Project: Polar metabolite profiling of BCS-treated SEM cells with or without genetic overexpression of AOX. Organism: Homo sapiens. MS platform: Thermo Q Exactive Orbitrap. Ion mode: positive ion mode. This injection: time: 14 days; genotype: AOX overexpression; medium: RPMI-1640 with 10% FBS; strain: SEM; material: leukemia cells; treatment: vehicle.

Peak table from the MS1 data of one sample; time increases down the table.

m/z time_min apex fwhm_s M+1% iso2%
358.195 8.65 4.2e4 9 - -
316.117 8.65 4.0e4 8 - -
139.111 8.65 3.9e4 14 - -
332.112 8.65 3.8e4 6 - -
310.112 8.67 3.0e5 14 - -
124.072 8.67 1.9e5 9 - -
116.107 8.67 6.7e4 27 - -
178.159 8.67 5.3e4 24 - -
179.063 8.67 5.3e4 18 - -
139.988 8.67 5.1e4 18 - -
193.158 8.67 5.1e4 27 - -
431.381 8.67 5.0e4 26 - -
198.043 8.67 4.7e4 8 - -
295.056 8.67 4.1e4 14 - -
344.226 8.67 3.6e4 17 - -
196.063 8.70 1.7e5 11 - -
97.991 8.70 8.3e4 26 - -
293.174 8.70 5.0e4 17 - -
230.174 8.70 4.6e4 24 - -
348.067 8.70 4.2e4 9 - -
312.114 8.70 4.1e4 24 - -
448.348 8.70 3.8e4 9 - -
186.196 8.70 3.7e4 20 - -
88.112 8.72 4.9e5 17 - -
132.059 8.72 3.9e5 16 - -
132.105 8.72 1.2e5 15 - -
401.212 8.72 9.4e4 18 - -
211.018 8.72 7.9e4 10 - -
293.010 8.72 7.3e4 12 - -
132.054 8.72 6.7e4 15 - -
227.127 8.72 4.5e4 18 - -
193.001 8.72 4.5e4 20 - -
177.054 8.72 4.4e4 17 - -
116.143 8.72 3.6e4 18 - -
343.151 8.75 1.8e5 13 - -
162.997 8.75 7.1e4 24 - -
372.115 8.75 7.1e4 12 - -
141.091 8.75 6.2e4 32 - -
322.123 8.75 5.7e4 6 - -
287.221 8.75 5.6e4 24 - -
403.303 8.75 5.2e4 20 - -
291.252 8.75 4.0e4 14 - -
180.101 8.75 3.9e4 23 - -
202.107 8.75 3.8e4 17 - -
371.040 8.77 2.4e5 13 - -
455.140 8.77 7.2e4 10 - -
253.179 8.77 6.9e4 27 - -
537.165 8.77 6.0e4 33 - -
71.085 8.77 5.7e4 13 - -
234.982 8.77 3.8e4 18 - -
128.143 8.80 3.8e5 143 10 -
176.091 8.80 3.0e5 12 - -
177.159 8.80 1.3e5 48 - -
115.123 8.80 1.0e5 95 - -
366.130 8.80 8.7e4 7 - -
684.194 8.80 7.6e4 27 - -
158.165 8.80 7.4e4 21 - -
210.042 8.80 7.2e4 10 - -
158.117 8.80 6.4e4 32 - -
370.195 8.80 6.2e4 10 - -
235.169 8.80 5.5e4 24 - -
176.139 8.80 5.3e4 20 - -
277.199 8.80 5.2e4 24 - -
162.112 8.80 5.1e4 29 - -
197.153 8.80 5.1e4 15 - -
211.053 8.80 4.5e4 21 - -
127.075 8.80 4.2e4 10 - -
187.069 8.80 4.1e4 12 - -
185.164 8.80 4.0e4 24 - -
375.196 8.82 1.7e5 12 - -
393.288 8.82 1.1e5 24 - -
377.049 8.82 1.1e5 28 - -
139.018 8.82 9.0e4 27 - -
252.049 8.82 8.1e4 32 - -
332.146 8.82 6.8e4 13 - -
200.128 8.82 6.2e4 29 - -
137.096 8.82 5.3e4 21 - -
251.123 8.85 4.0e5 12 - -
133.073 8.85 2.7e5 9 - -
290.134 8.85 2.0e5 12 - -
362.082 8.85 1.7e5 7 - -
358.070 8.85 1.7e5 13 - -
120.044 8.85 1.1e5 6 - -
164.066 8.85 1.1e5 27 - -
612.164 8.85 9.7e4 6 - -
114.066 8.85 8.8e4 15 - -
175.089 8.85 8.2e4 16 - -
461.357 8.85 7.9e4 27 - -
211.169 8.85 7.3e4 30 - -
142.122 8.85 6.2e4 26 - -
457.301 8.85 6.1e4 16 - -
156.138 8.85 5.5e4 21 - -
195.137 8.85 4.7e4 24 - -
436.339 8.85 4.6e4 24 - -
274.273 8.85 4.4e4 26 - -
175.072 8.87 4.7e5 9 - -
284.105 8.87 2.2e5 7 - -
190.199 8.87 1.9e5 22 - -
123.040 8.87 1.8e5 27 - -
296.064 8.87 1.3e5 7 - -
